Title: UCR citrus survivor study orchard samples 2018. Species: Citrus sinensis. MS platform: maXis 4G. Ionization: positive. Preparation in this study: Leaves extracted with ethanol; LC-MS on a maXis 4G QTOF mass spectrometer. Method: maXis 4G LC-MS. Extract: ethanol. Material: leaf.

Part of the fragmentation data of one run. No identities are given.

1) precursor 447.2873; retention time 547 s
(98.9856 9)
(124.1219 10)
(137.0970 9)
(141.0004 10)
(161.1302 19)
(163.1126 8)
(166.0622 10)
(171.0260 10)
(181.0838 23)
(183.0412 20)
(207.9921 9)
(213.1346 10)
(229.0874 8)
(293.1814 9)
(303.0554 11)
(343.2187 9)
(344.2288 14)
(379.2195 9)
(413.3453 10)
(429.3326 9)
(445.2939 100)
(445.7619 9)

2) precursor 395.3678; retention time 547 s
(81.0696 17)
(95.0825 15)
(97.1048 10)
(109.1004 7)
(119.0870 11)
(121.1019 20)
(131.0869 10)
(137.1336 7)
(143.0835 7)
(150.0910 8)
(159.1173 11)
(161.0950 7)
(165.1619 7)
(197.0982 7)
(228.0494 7)
(229.0912 8)
(253.1918 11)
(289.2834 11)
(311.1880 7)
(346.1925 7)
(386.1146 7)
(395.3701 100)

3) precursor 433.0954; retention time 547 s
(107.0871 4)
(122.0621 5)
(123.0821 6)
(149.0193 11)
(151.0717 5)
(167.0409 5)
(187.0941 6)
(226.9510 6)
(247.1695 4)
(261.0631 5)
(305.3028 4)
(335.0229 5)
(337.0338 6)
(357.1293 5)
(389.7091 5)
(391.3158 5)
(397.2361 4)
(401.7291 5)
(416.2398 4)
(428.0317 6)
(431.3158 27)
(433.0972 100)

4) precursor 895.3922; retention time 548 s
(229.0833 17)
(364.6585 19)
(431.3108 15)
(479.3607 18)
(486.0590 15)
(523.2761 50)
(547.2147 14)
(575.2607 30)
(576.2670 32)
(583.2878 35)
(611.2836 54)
(612.2849 29)
(615.3773 19)
(621.2673 19)
(622.2774 14)
(649.3033 37)
(651.3099 22)
(653.2976 100)
(654.3030 58)
(891.5031 16)
(893.3982 15)
(895.3904 72)

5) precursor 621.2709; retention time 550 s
(161.1300 6)
(257.0814 11)
(313.1442 14)
(381.2059 21)
(418.1806 8)
(420.2333 6)
(433.2058 11)
(446.2117 8)
(447.2142 8)
(448.2252 6)
(461.2008 14)
(475.2165 9)
(499.3127 6)
(519.2388 6)
(521.2585 12)
(547.2343 17)
(548.2258 8)
(549.2465 18)
(593.2723 12)
(594.2813 6)
(619.3183 8)
(621.2713 100)

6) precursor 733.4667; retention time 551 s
(313.1467 4)
(313.2063 2)
(319.0936 4)
(334.1179 33)
(335.1257 48)
(336.1319 11)
(337.1341 3)
(350.1440 3)
(350.1901 2)
(351.1517 4)
(353.2661 12)
(354.2723 5)
(355.1932 12)
(403.1892 100)
(404.1935 34)

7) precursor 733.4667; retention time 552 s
(319.0925 4)
(334.1188 23)
(335.1263 41)
(336.1308 7)
(353.2679 13)
(354.2700 3)
(355.1923 4)
(403.1892 100)
(404.1924 26)
(405.1918 3)
(497.2609 4)
(497.7533 3)
(531.2859 3)
(531.7938 2)
(565.3206 4)
(731.4349 5)

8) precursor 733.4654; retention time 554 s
(319.0938 3)
(334.1167 24)
(335.1240 48)
(336.1276 6)
(337.1269 2)
(353.2658 16)
(354.2702 2)
(403.1898 100)
(404.1926 42)
(405.1963 3)
(731.4363 13)

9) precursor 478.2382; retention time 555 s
(133.0654 4)
(165.0190 5)
(177.0184 21)
(189.1285 6)
(195.0288 6)
(206.0966 5)
(213.0556 5)
(220.1127 18)
(221.1186 5)
(233.0820 10)
(234.1279 20)
(235.1355 16)
(236.1388 4)
(250.1600 100)
(251.0681 16)
(251.1622 17)
(316.2043 8)
(365.1412 8)
(406.1455 4)
(421.2037 16)
(422.1769 12)
(478.2400 19)

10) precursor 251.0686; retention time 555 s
(153.0634 6)
(180.0853 11)
(181.0910 7)
(182.0966 19)
(183.1068 11)
(192.0898 9)
(193.0936 14)
(194.0930 9)
(195.0994 12)
(196.1135 14)
(205.0882 17)
(206.0950 10)
(218.0960 13)
(220.1123 27)
(221.1198 10)
(233.1137 7)
(234.1274 63)
(235.1343 100)
(236.1334 7)
(248.1447 10)
(249.1111 7)
(251.0697 30)

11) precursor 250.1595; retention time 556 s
(83.0867 3)
(143.0789 5)
(158.0664 3)
(168.0801 4)
(179.0825 3)
(181.0863 6)
(183.0999 5)
(191.0691 3)
(195.1051 5)
(196.1117 3)
(205.0189 3)
(206.0980 5)
(208.1126 7)
(211.0506 4)
(220.1119 33)
(221.1165 6)
(223.9992 3)
(234.1294 37)
(235.1367 27)
(236.1441 7)
(238.0670 3)
(250.1602 100)

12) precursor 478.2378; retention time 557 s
(133.0637 6)
(177.0184 40)
(189.1273 11)
(195.0297 7)
(213.0577 4)
(220.1131 10)
(233.0815 26)
(234.1275 11)
(235.1336 8)
(250.1606 100)
(251.0693 26)
(251.1633 20)
(252.1743 14)
(253.1816 4)
(279.0624 8)
(316.2059 11)
(365.1390 29)
(421.2016 66)
(422.2071 23)
(423.1944 6)
(424.1986 6)
(478.2354 39)

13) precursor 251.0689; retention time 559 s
(99.0453 26)
(138.9635 19)
(153.0504 23)
(165.0714 24)
(167.0687 17)
(168.0831 41)
(179.0656 24)
(181.0895 100)
(182.0960 22)
(193.0836 19)
(194.0984 18)
(195.0802 18)
(196.0642 16)
(196.1089 97)
(217.0539 21)
(220.1069 43)
(227.0959 20)
(234.1275 72)
(235.1339 57)
(236.1383 22)
(237.1483 19)
(251.0726 73)

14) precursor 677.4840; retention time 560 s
(317.2069 3)
(322.7036 2)
(345.2379 2)
(373.7456 3)
(500.8285 84)
(501.3288 46)
(501.8342 13)
(502.3338 5)
(503.8343 2)
(677.4834 100)

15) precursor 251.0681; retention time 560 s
(82.0705 12)
(100.9457 13)
(145.0276 8)
(162.0287 7)
(168.0843 14)
(180.0803 17)
(181.0890 21)
(190.1424 11)
(193.0890 9)
(195.0630 13)
(196.1159 39)
(202.8737 9)
(206.0942 8)
(207.0986 6)
(217.1948 7)
(220.1169 15)
(221.1119 17)
(222.1334 11)
(234.1317 18)
(235.1324 6)
(236.1377 9)
(251.0678 100)

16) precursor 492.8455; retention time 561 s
(86.0965 100)
(87.0967 5)
(227.1729 5)
(234.1286 3)
(237.1100 4)
(250.1625 14)
(265.0830 8)
(287.1265 8)
(334.2386 3)
(365.7600 8)
(379.7603 4)
(391.2671 7)
(393.7969 5)
(422.3073 14)
(422.8045 5)
(436.2996 10)
(436.8139 5)
(447.3337 6)
(478.8510 27)
(479.3514 26)
(479.8550 5)
(492.8418 50)

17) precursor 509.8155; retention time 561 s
(86.0969 16)
(87.1001 5)
(251.0663 8)
(265.0889 4)
(281.0813 9)
(312.1232 9)
(326.1894 10)
(354.2267 5)
(368.1856 6)
(370.1834 4)
(372.7166 4)
(373.2184 6)
(383.7402 5)
(425.2050 15)
(427.2022 7)
(453.2021 7)
(481.2728 5)
(483.2713 7)
(500.8099 4)
(507.3863 4)
(507.8207 6)
(509.8153 100)

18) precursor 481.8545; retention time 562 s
(86.0958 100)
(87.1001 7)
(143.1187 7)
(171.1118 4)
(199.1818 16)
(227.1768 17)
(239.1796 4)
(251.0683 12)
(267.2448 3)
(284.1946 14)
(295.2385 7)
(340.2586 8)
(353.3019 7)
(368.7713 3)
(369.2861 6)
(397.2792 7)
(408.3244 3)
(425.3445 3)
(425.8197 3)
(453.3434 5)
(465.3499 5)
(479.3404 3)

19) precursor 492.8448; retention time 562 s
(86.0965 100)
(87.1008 19)
(137.0956 8)
(140.1229 7)
(199.1808 13)
(227.1791 11)
(250.1613 10)
(251.1579 7)
(265.0843 25)
(267.2445 7)
(313.1447 10)
(391.2711 10)
(422.3067 10)
(422.8018 17)
(436.3077 10)
(436.8101 12)
(478.8440 30)
(479.3466 25)
(479.8518 7)
(483.8391 8)
(490.2249 8)
(492.8393 81)

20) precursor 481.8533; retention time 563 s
(86.0962 100)
(143.1157 11)
(146.0739 7)
(162.0241 7)
(165.0966 11)
(179.0817 8)
(181.0867 8)
(199.1810 10)
(213.0512 9)
(227.1769 21)
(251.0665 45)
(252.0696 12)
(269.0814 12)
(284.1934 12)
(352.2598 7)
(353.3062 21)
(369.2825 11)
(397.2903 15)
(398.2831 8)
(407.2636 9)
(468.1527 9)
(479.3500 22)

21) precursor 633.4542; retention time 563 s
(145.0945 2)
(189.0559 4)
(199.0429 3)
(219.9855 2)
(221.1646 2)
(245.0377 3)
(283.0350 2)
(293.6863 2)
(361.2108 3)
(402.2650 7)
(403.1900 13)
(411.7382 2)
(500.8248 10)
(500.8912 3)
(501.3243 16)
(501.8246 4)
(502.3343 2)
(507.6739 3)
(510.3174 2)
(595.4067 3)
(631.4120 4)
(633.4547 100)

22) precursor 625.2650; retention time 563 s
(95.0864 24)
(105.0366 13)
(225.1501 14)
(265.1063 13)
(271.1236 13)
(299.0278 13)
(307.0842 15)
(321.1291 13)
(336.9583 16)
(345.2397 17)
(381.1464 16)
(401.2678 56)
(465.2444 19)
(500.8212 30)
(501.8340 17)
(509.8259 13)
(538.2535 14)
(551.2119 13)
(565.2427 20)
(622.0330 32)
(623.3765 17)
(625.2615 100)

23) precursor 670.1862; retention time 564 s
(476.1051 13)
(489.1125 13)
(490.1183 15)
(491.1260 24)
(492.1331 10)
(505.1399 20)
(507.1374 13)
(519.1234 11)
(520.1301 20)
(521.1329 17)
(535.1512 14)
(546.1498 12)
(547.1171 14)
(550.1354 15)
(564.1465 14)
(592.1503 63)
(593.1525 26)
(594.1506 42)
(652.1763 100)
(653.1767 43)
(654.1700 57)
(655.1696 12)

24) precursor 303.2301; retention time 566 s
(83.0837 5)
(101.0587 5)
(107.0843 13)
(150.1421 5)
(151.0947 8)
(163.0769 5)
(164.0768 11)
(175.0200 5)
(187.0188 5)
(189.0568 14)
(203.1681 5)
(213.0554 9)
(230.0923 6)
(245.1096 14)
(250.1597 8)
(259.0766 9)
(261.1891 5)
(271.9731 9)
(272.0782 6)
(285.0231 7)
(290.0819 12)
(303.2318 100)

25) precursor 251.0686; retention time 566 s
(115.9660 11)
(123.0786 11)
(153.0710 12)
(156.0821 12)
(182.0985 7)
(195.0680 13)
(206.0983 11)
(220.1201 8)
(221.1138 4)
(229.0791 14)
(234.1334 15)
(235.1249 5)
(240.1238 13)
(249.0669 16)
(251.0667 100)

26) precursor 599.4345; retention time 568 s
(120.0465 4)
(159.1165 2)
(165.0872 3)
(167.0826 2)
(221.1532 3)
(247.1680 4)
(259.0959 3)
(263.0796 5)
(281.0898 10)
(282.0954 5)
(310.1071 4)
(319.1602 4)
(319.1960 29)
(320.1951 10)
(325.1808 3)
(337.2051 100)
(338.2087 25)
(349.1532 5)
(355.2160 10)
(597.2534 4)
(597.3544 8)
(599.4303 5)

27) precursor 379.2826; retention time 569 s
(129.0692 18)
(131.0539 14)
(153.0900 11)
(176.0405 8)
(182.9987 11)
(187.0366 12)
(197.0618 11)
(215.0303 9)
(215.9766 10)
(229.0845 12)
(243.0617 17)
(246.0814 10)
(257.0673 21)
(257.0875 23)
(273.0724 11)
(313.1451 100)
(319.1932 8)
(336.1245 8)
(351.1666 9)
(365.2012 8)
(367.1295 9)
(379.2825 48)

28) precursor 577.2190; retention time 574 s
(91.0544 18)
(125.0567 26)
(243.1794 22)
(251.0735 25)
(265.0861 43)
(266.0846 17)
(267.1087 15)
(281.0552 13)
(334.0365 34)
(345.2430 37)
(346.2509 28)
(349.1403 22)
(349.2769 35)
(350.1536 24)
(388.0517 17)
(574.2432 29)
(575.2039 69)
(575.2448 45)
(575.3077 26)
(575.4047 23)
(575.4511 18)
(577.2112 100)

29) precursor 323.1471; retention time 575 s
(110.9776 6)
(145.0448 8)
(165.0072 5)
(195.0896 8)
(203.0331 6)
(227.0702 9)
(229.0898 7)
(239.0722 12)
(253.0919 7)
(255.0624 9)
(259.0934 10)
(281.0778 16)
(282.0825 6)
(285.1189 9)
(294.0739 10)
(295.0900 7)
(299.0854 10)
(305.0602 6)
(310.1452 18)
(311.1552 7)
(321.2505 12)
(323.1456 100)

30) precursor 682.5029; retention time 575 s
(116.0692 13)
(149.1343 9)
(198.1132 13)
(201.1223 9)
(212.1019 7)
(217.1186 8)
(243.1708 12)
(286.0723 9)
(300.2829 8)
(312.0883 9)
(345.2439 25)
(349.1414 9)
(350.1405 9)
(434.3159 7)
(436.2117 14)
(453.1172 8)
(549.2994 8)
(593.2855 12)
(679.3951 7)
(679.4758 9)
(680.4276 11)
(682.5105 100)

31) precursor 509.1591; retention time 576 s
(99.9871 13)
(109.0995 17)
(177.0575 13)
(221.1575 14)
(251.0656 44)
(252.0699 25)
(256.1177 12)
(256.2609 14)
(265.0826 51)
(267.1177 15)
(271.0009 12)
(273.0716 12)
(281.0802 100)
(282.0860 19)
(299.0870 31)
(358.1664 14)
(492.2740 13)
(506.3687 16)
(507.1814 26)
(507.2865 15)
(507.3465 18)
(507.3793 14)

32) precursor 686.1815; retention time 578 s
(453.1184 27)
(454.1162 14)
(455.1148 29)
(481.1421 16)
(482.1519 22)
(497.1035 21)
(499.0967 14)
(508.1271 18)
(511.1184 15)
(555.1816 63)
(556.1870 24)
(557.1880 24)
(582.1752 25)
(584.1691 16)
(599.1699 100)
(600.1740 58)
(601.1695 77)
(602.1803 24)
(642.1940 41)
(643.1966 16)
(682.5071 22)
(683.5107 33)

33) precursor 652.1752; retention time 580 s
(121.0267 21)
(137.0947 23)
(149.1341 29)
(187.0418 18)
(196.1123 18)
(229.0825 22)
(233.0784 66)
(344.1839 23)
(411.1052 21)
(420.8387 20)
(427.2251 100)
(428.2204 24)
(468.1378 20)
(490.1230 32)
(522.1474 22)
(532.1295 33)
(546.1435 23)
(549.1222 25)
(573.2477 20)
(592.1486 54)
(593.1558 41)
(652.1736 72)

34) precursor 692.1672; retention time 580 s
(185.1686 7)
(201.0163 6)
(436.3395 11)
(465.1850 8)
(465.3128 7)
(479.1325 5)
(481.1498 5)
(481.3097 5)
(507.4012 5)
(598.1307 9)
(601.1332 5)
(613.4045 5)
(615.1427 5)
(616.1586 5)
(642.1430 6)
(644.1295 5)
(660.1371 6)
(674.1577 10)
(674.2069 5)
(675.1676 9)
(676.1547 8)
(692.1637 100)

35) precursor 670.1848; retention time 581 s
(476.1047 10)
(477.1069 8)
(490.1244 13)
(491.1261 8)
(504.1390 8)
(505.1408 12)
(520.1293 24)
(521.1371 14)
(522.1296 9)
(546.1462 9)
(547.1175 13)
(549.1185 8)
(549.1491 9)
(550.1360 13)
(592.1536 63)
(593.1559 33)
(594.1544 36)
(595.1594 11)
(652.1746 100)
(653.1750 51)
(654.1765 43)
(655.1730 14)

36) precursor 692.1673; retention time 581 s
(139.1102 5)
(156.0168 5)
(229.0864 7)
(263.0718 6)
(311.1863 5)
(379.1412 6)
(436.3300 11)
(437.3082 6)
(522.6627 6)
(553.2603 8)
(588.3987 5)
(598.1353 5)
(599.1406 8)
(606.2628 5)
(614.1410 16)
(635.1608 5)
(636.1093 6)
(642.1286 14)
(674.1508 12)
(676.1526 10)
(690.5061 6)
(692.1656 100)

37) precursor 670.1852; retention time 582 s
(265.0851 11)
(345.2372 15)
(427.2257 59)
(428.2289 17)
(491.1274 18)
(504.1331 9)
(520.1351 28)
(521.1353 9)
(522.1265 7)
(536.1542 8)
(547.1167 16)
(548.1263 10)
(550.1454 7)
(551.1217 11)
(592.1526 55)
(593.1567 25)
(594.1542 36)
(595.1580 11)
(652.1733 100)
(653.1747 42)
(654.1738 40)
(655.1766 26)

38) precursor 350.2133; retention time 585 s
(83.0100 6)
(93.0702 6)
(95.0851 6)
(137.1310 5)
(141.0844 6)
(143.1087 6)
(153.9914 5)
(209.0735 9)
(210.8844 6)
(231.9885 6)
(235.0967 7)
(239.0691 6)
(246.1205 6)
(261.1202 8)
(271.0642 5)
(295.0501 6)
(331.2592 7)
(339.1193 8)
(344.0136 6)
(344.1063 5)
(348.2583 9)
(350.2125 100)

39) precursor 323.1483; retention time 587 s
(129.0725 6)
(161.1308 7)
(183.0850 13)
(195.0781 6)
(203.1807 7)
(213.0550 10)
(220.0985 6)
(231.0629 7)
(239.0700 25)
(241.0500 8)
(255.0650 12)
(265.0875 10)
(275.1323 7)
(281.0790 71)
(282.0902 18)
(294.0719 9)
(297.1115 8)
(299.0898 9)
(304.2094 8)
(311.1368 7)
(315.1836 8)
(323.1471 100)

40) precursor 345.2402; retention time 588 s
(81.0314 100)
(119.0257 35)
(125.0652 57)
(133.0996 38)
(135.1172 34)
(163.1268 47)
(173.0971 32)
(185.0694 59)
(189.0041 36)
(189.0544 32)
(243.1653 96)
(245.0748 39)
(246.0991 33)
(257.1369 35)
(270.1421 44)
(295.1152 29)
(314.1142 36)
(320.0443 35)
(327.3056 36)
(337.0697 36)
(342.1727 53)
(343.1730 71)

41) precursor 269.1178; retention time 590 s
(93.0705 18)
(113.1004 9)
(121.0536 10)
(147.1163 9)
(155.0847 14)
(159.0439 11)
(163.0759 9)
(171.0347 8)
(171.1130 17)
(183.0419 9)
(189.0507 13)
(189.1659 13)
(190.0595 9)
(196.0450 12)
(202.0601 10)
(211.0734 12)
(214.0561 11)
(214.1362 11)
(218.9840 8)
(227.0520 10)
(253.1225 12)
(269.1201 100)

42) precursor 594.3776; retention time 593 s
(111.1121 6)
(137.1065 6)
(229.0885 9)
(296.1984 6)
(310.6834 6)
(313.2044 8)
(331.2194 18)
(349.1319 10)
(389.7328 6)
(425.2576 6)
(432.1942 7)
(460.2278 6)
(467.3013 13)
(529.0742 6)
(529.3337 8)
(533.2566 13)
(534.2575 13)
(537.3435 8)
(585.8708 9)
(591.2649 17)
(591.3251 6)
(594.3755 100)

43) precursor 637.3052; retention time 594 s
(121.0273 5)
(147.1156 12)
(163.0149 4)
(166.0492 16)
(175.0168 5)
(203.0685 9)
(204.0733 4)
(239.0508 6)
(254.1169 6)
(337.0232 50)
(338.0229 6)
(393.0868 34)
(394.0904 6)
(396.2540 12)
(397.2679 4)
(469.1205 4)
(525.1808 28)
(526.1838 13)
(581.2449 56)
(582.2471 27)
(634.1515 12)
(637.3079 100)

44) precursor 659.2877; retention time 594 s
(111.1148 4)
(149.9967 4)
(181.0833 4)
(198.0857 5)
(228.1339 7)
(331.2148 4)
(336.1510 4)
(337.2364 4)
(379.2108 4)
(403.1900 4)
(404.8373 3)
(405.1953 4)
(420.2129 5)
(432.1106 5)
(433.2024 6)
(500.1574 5)
(501.1659 4)
(645.4443 4)
(656.2838 4)
(656.4106 5)
(657.4399 5)
(659.2859 100)

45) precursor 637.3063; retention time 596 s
(107.0867 22)
(193.1185 17)
(203.0717 34)
(254.1199 19)
(295.1895 33)
(313.2052 76)
(331.2151 91)
(332.2182 54)
(337.0197 25)
(381.2104 26)
(393.0846 62)
(396.2586 64)
(525.1846 19)
(552.4387 28)
(575.2601 38)
(581.2420 100)
(582.2522 25)
(634.1492 58)
(635.1513 63)
(635.3024 36)
(635.4136 18)
(637.3107 96)

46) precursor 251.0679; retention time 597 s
(161.1360 7)
(193.0936 10)
(193.1247 10)
(196.0755 12)
(205.9546 5)
(220.1424 6)
(233.1201 7)
(248.0530 9)
(249.1759 6)
(251.0699 100)

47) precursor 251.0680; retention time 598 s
(120.9957 14)
(126.9028 14)
(139.1115 14)
(140.0642 10)
(173.1314 10)
(187.0981 10)
(192.0610 11)
(195.0665 11)
(202.9811 10)
(204.1496 12)
(205.1156 12)
(210.1403 12)
(216.1083 15)
(218.8717 8)
(219.1388 28)
(228.1379 34)
(229.0792 9)
(232.1361 13)
(238.9533 13)
(240.0979 12)
(244.1015 10)
(251.0683 100)

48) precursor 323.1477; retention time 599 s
(117.0914 5)
(142.0265 6)
(153.0682 5)
(175.0421 5)
(185.0607 6)
(187.0364 5)
(211.0954 7)
(213.0522 6)
(235.2435 5)
(255.0691 11)
(271.0941 7)
(275.1578 9)
(281.0765 30)
(282.0769 11)
(285.1182 8)
(290.0870 8)
(297.1094 13)
(299.0856 8)
(300.0934 5)
(302.0265 5)
(309.1036 5)
(323.1462 100)

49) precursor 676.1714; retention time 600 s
(121.0319 7)
(176.0872 6)
(295.1263 7)
(297.1346 10)
(298.2406 6)
(332.1754 8)
(335.2218 7)
(349.1444 6)
(371.2498 6)
(597.1783 6)
(600.1547 76)
(601.1541 27)
(602.1569 23)
(603.1644 12)
(604.1582 6)
(644.1509 24)
(645.1558 11)
(646.1466 24)
(647.1530 8)
(648.5811 6)
(670.1523 6)
(676.1757 100)

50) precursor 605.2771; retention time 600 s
(97.0602 14)
(119.0901 15)
(149.0015 14)
(346.2527 19)
(349.1404 32)
(354.2146 15)
(377.3068 16)
(381.3767 14)
(401.3108 14)
(403.2860 15)
(460.2205 20)
(474.2292 18)
(487.2560 21)
(531.2368 19)
(533.2591 27)
(585.3218 17)
(589.4286 14)
(602.3673 15)
(603.2232 15)
(603.2589 24)
(603.3658 21)
(605.2831 100)

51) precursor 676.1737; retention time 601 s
(95.0890 6)
(161.1338 4)
(166.0501 5)
(181.0873 4)
(196.9950 4)
(350.1383 8)
(404.2850 5)
(495.1564 4)
(549.4868 5)
(600.1588 57)
(601.1490 16)
(602.1544 32)
(618.1373 5)
(644.1536 26)
(645.1627 10)
(646.1398 12)
(646.1628 11)
(647.1475 6)
(667.1507 4)
(673.1541 5)
(674.1566 11)
(676.1724 100)

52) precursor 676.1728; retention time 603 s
(161.1343 5)
(217.1210 4)
(339.1679 4)
(349.1425 8)
(385.1433 4)
(399.2829 5)
(453.3072 5)
(594.1672 4)
(595.1757 8)
(600.1569 45)
(601.1595 24)
(602.1567 45)
(603.1678 13)
(618.1624 4)
(644.1489 23)
(645.1555 9)
(646.1463 14)
(647.1345 4)
(647.1653 4)
(674.1626 4)
(674.5558 4)
(676.1707 100)

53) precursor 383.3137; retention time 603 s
(84.0875 2)
(97.1026 2)
(109.1035 3)
(131.0495 3)
(135.1203 2)
(145.0434 2)
(145.0638 2)
(145.0979 1)
(157.0667 2)
(173.0580 2)
(207.0413 2)
(215.0356 4)
(229.0455 2)
(245.0999 2)
(254.9785 2)
(257.0848 6)
(259.1017 2)
(313.1454 14)
(314.1492 6)
(318.7418 2)
(381.1914 4)
(383.3146 100)

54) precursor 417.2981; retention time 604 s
(109.1021 8)
(119.0780 8)
(134.9945 11)
(145.1124 9)
(147.1158 14)
(149.1344 10)
(175.1501 9)
(181.1253 9)
(191.0538 11)
(209.0876 10)
(251.0510 9)
(277.1803 10)
(321.0614 9)
(354.3287 9)
(376.1941 12)
(378.1120 11)
(392.7384 9)
(399.2824 26)
(400.3023 13)
(404.1040 10)
(415.1874 17)
(417.3022 100)

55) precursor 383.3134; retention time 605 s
(110.1056 1)
(111.0824 1)
(123.1179 1)
(161.1292 1)
(164.0739 1)
(197.0809 1)
(209.0909 1)
(215.0714 1)
(244.0766 1)
(255.1183 1)
(257.0797 3)
(265.0811 1)
(271.0956 2)
(281.1227 1)
(313.1457 20)
(314.1445 5)
(357.2833 1)
(381.1644 2)
(381.1942 2)
(381.2962 5)
(381.6976 1)
(383.3140 100)

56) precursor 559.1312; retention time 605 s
(81.0707 7)
(136.0833 5)
(188.1046 5)
(224.0651 7)
(226.0455 6)
(229.0872 6)
(230.0846 5)
(256.1391 4)
(258.0669 4)
(261.0505 4)
(268.0038 5)
(283.0532 5)
(287.0092 4)
(301.0561 5)
(311.3140 5)
(323.2425 4)
(335.2914 4)
(357.1594 5)
(556.3835 5)
(557.2161 4)
(557.2893 10)
(559.1301 100)

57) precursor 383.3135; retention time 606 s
(99.0416 4)
(109.0630 3)
(121.0629 3)
(193.0786 3)
(237.2130 3)
(253.0998 5)
(255.1068 2)
(255.1276 3)
(257.0836 9)
(258.0869 3)
(259.0873 3)
(270.1286 3)
(313.1464 33)
(314.1428 3)
(315.1472 4)
(341.1726 6)
(370.1782 3)
(381.1857 3)
(381.2139 3)
(381.2983 25)
(381.7217 3)
(383.3139 100)

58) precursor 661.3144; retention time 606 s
(157.0208 3)
(203.0238 3)
(221.1175 3)
(229.0838 4)
(265.0837 9)
(319.1609 3)
(324.1216 6)
(325.6762 3)
(340.1162 3)
(351.1588 20)
(352.1651 4)
(363.1703 3)
(403.1921 5)
(417.2045 3)
(417.2975 3)
(419.1717 4)
(419.2213 52)
(420.2336 8)
(658.3085 4)
(659.4274 4)
(659.4795 3)
(661.3149 100)

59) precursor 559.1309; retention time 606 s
(99.0819 9)
(131.0022 9)
(131.0426 9)
(153.0272 9)
(173.0500 9)
(183.1044 9)
(190.0601 9)
(194.1017 12)
(203.1034 8)
(223.0621 9)
(266.9973 8)
(269.0079 8)
(274.9104 9)
(370.0786 13)
(378.2894 16)
(379.2892 8)
(451.7217 11)
(556.4042 12)
(557.2551 9)
(557.2938 15)
(557.3647 16)
(559.1318 100)

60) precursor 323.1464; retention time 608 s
(116.1115 9)
(135.1182 15)
(149.1443 10)
(153.1244 7)
(219.1759 11)
(224.1025 7)
(241.0480 7)
(243.0641 6)
(247.2399 13)
(253.0470 7)
(265.2502 27)
(276.9325 8)
(281.0784 55)
(282.0835 12)
(283.2718 14)
(290.0861 9)
(297.1053 9)
(300.0951 7)
(321.1488 9)
(321.2136 14)
(321.2421 7)
(323.1470 100)
